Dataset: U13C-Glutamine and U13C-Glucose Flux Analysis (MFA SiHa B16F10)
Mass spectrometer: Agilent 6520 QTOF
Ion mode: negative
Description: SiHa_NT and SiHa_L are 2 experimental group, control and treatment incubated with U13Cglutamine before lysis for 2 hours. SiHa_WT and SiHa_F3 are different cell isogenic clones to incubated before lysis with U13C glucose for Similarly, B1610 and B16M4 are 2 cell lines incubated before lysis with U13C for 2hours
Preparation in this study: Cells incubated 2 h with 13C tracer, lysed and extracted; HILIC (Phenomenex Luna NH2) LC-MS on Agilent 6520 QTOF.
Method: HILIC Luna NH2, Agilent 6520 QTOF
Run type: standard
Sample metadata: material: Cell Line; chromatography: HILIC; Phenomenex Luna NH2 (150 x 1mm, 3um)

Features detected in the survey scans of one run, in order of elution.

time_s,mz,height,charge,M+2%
993,452.972,9.8e2,-,-
993,353.075,9.8e2,-,-
993,176.938,9.6e2,-,-
994,168.991,1.0e3,-,-
994,406.981,9.9e2,-,-
994,163.026,9.4e2,-,-
995,489.043,2.2e3,-,-
995,332.984,1.0e3,-,-
996,345.004,1.2e3,-,-
996,579.075,1.2e3,-,-
996,178.985,1.1e3,-,-
996,324.054,1.0e3,-,-
996,235.116,9.5e2,-,-
996,332.562,9.3e2,-,-
997,265.010,1.4e3,-,-
997,368.022,1.4e3,-,-
998,300.976,2.3e3,1,-
998,238.872,1.6e3,-,-
998,253.916,1.3e3,-,-
999,312.988,2.2e3,-,-
999,334.867,1.5e3,-,-
999,330.901,1.3e3,-,-
999,320.170,1.0e3,-,-
1000,314.867,1.3e3,-,-
1000,426.934,1.1e3,-,-
1001,211.081,2.1e3,-,-
1001,274.892,1.9e3,-,-
1001,264.014,1.7e3,-,-
1001,238.876,1.6e3,-,-
1001,422.967,1.1e3,-,-
1002,255.236,1.5e3,-,-
1002,338.004,1.2e3,-,-
1002,407.079,9.7e2,-,-
1003,300.980,2.2e3,-,-
1003,334.149,1.3e3,-,-
1003,261.033,1.1e3,-,-
1004,198.957,2.2e3,-,-
1005,115.007,1.6e3,-,-
1005,418.252,1.0e3,-,-
1006,290.956,1.4e3,-,-
